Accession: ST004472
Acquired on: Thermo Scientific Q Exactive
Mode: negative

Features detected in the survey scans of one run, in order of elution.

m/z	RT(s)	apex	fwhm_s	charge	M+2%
211.134	563	4.2e4	40	-	-
352.213	563	4.0e4	102	-	-
238.040	563	4.0e4	16	-	-
186.103	565	3.1e5	118	-	-
112.985	565	1.5e5	121	-	-
286.067	565	9.4e4	23	-	-
267.094	566	2.3e5	11	-	-
190.051	566	1.1e5	17	-	-
204.099	566	7.7e4	10	-	-
512.286	566	5.1e4	15	-	-
163.040	566	5.1e4	21	-	-
138.019	567	4.0e5	56	-	-
127.897	567	3.3e5	55	-	-
445.200	567	2.8e5	10	1	-
124.984	567	2.6e5	16	-	-
318.028	567	2.5e5	11	1	-
201.124	567	1.4e5	8	-	-
334.020	567	1.4e5	10	-	-
405.164	567	1.2e5	8	-	-
388.184	567	1.1e5	10	-	-
364.124	567	1.0e5	21	-	-
346.015	567	9.3e4	13	-	-
361.040	567	7.5e4	10	-	-
306.083	567	7.0e4	28	-	-
140.964	567	6.4e4	13	-	-
344.025	567	5.5e4	14	-	-
282.096	567	5.5e4	24	-	-
436.922	567	5.1e4	6	-	-
240.075	567	4.9e4	10	-	-
115.076	569	3.2e5	127	-	-
300.106	569	2.8e5	13	1	-
459.196	569	1.5e5	8	-	-
72.009	569	1.1e5	14	-	-
336.018	569	5.8e4	18	-	-
307.112	569	4.9e4	16	-	-
256.006	569	4.4e4	18	-	-
400.054	569	4.1e4	11	-	-
292.036	569	4.0e4	6	-	-
116.934	570	3.7e5	85	-	-
174.992	570	1.8e5	28	-	-
240.085	570	1.2e5	11	-	-
207.077	570	9.0e4	24	-	-
141.070	570	7.9e4	23	-	-
221.104	570	7.6e4	105	-	-
298.044	570	6.9e4	18	-	-
143.021	570	6.8e4	22	-	-
322.088	570	6.4e4	8	-	-
122.025	572	6.7e4	27	-	-
328.078	572	5.4e4	24	-	-
120.987	572	4.1e4	24	-	-
181.073	573	3.3e5	13	-	-
156.965	573	4.7e4	23	-	-
260.083	575	1.4e5	45	-	-
165.019	575	7.3e4	22	-	-
197.087	575	4.2e4	15	-	-
85.029	576	1.0e5	152	-	-
162.056	576	8.2e4	35	-	-
116.035	576	7.6e4	125	-	-
132.045	576	6.8e4	15	-	-
190.120	576	4.0e4	8	-	-
233.064	577	1.7e5	31	-	-
323.080	577	6.4e4	24	-	-
99.045	577	6.0e4	18	-	-
200.173	577	4.5e4	18	-	-
164.139	579	3.7e5	11	-	-
242.078	579	2.1e5	10	-	-
164.137	579	1.7e5	21	-	-
227.201	579	1.4e5	140	-	-
130.059	579	1.0e5	18	-	-
242.151	579	9.9e4	10	-	-
130.053	579	8.8e4	10	-	-
235.061	579	7.6e4	20	-	-
143.991	579	4.9e4	13	-	-
409.148	580	2.4e5	12	1	-
130.067	580	2.4e5	11	-	-
194.046	580	2.0e5	10	-	-
236.105	580	1.8e5	19	-	-
321.081	580	1.6e5	12	-	-
93.034	580	1.3e5	157	-	-
95.980	580	1.2e5	12	-	-
183.069	580	7.3e4	11	-	-
134.024	580	6.8e4	25	-	-
130.022	580	6.7e4	12	-	-
130.127	580	6.1e4	18	-	-
219.101	581	3.5e5	10	-	-
131.139	581	3.5e5	12	-	-
136.863	581	3.4e5	18	-	-
306.049	581	3.4e5	17	-	-
377.123	581	2.9e5	11	-	-
76.970	581	2.5e5	41	-	-
317.148	581	2.3e5	14	1	-
430.223	581	2.1e5	10	-	-
244.100	581	1.7e5	24	-	-
295.166	581	1.4e5	10	-	-
221.154	581	1.4e5	22	-	-
371.180	581	1.3e5	8	-	-
136.862	581	1.3e5	15	-	-
169.087	581	1.2e5	41	-	-
256.236	581	1.1e5	140	-	-
215.065	581	8.9e4	18	-	-
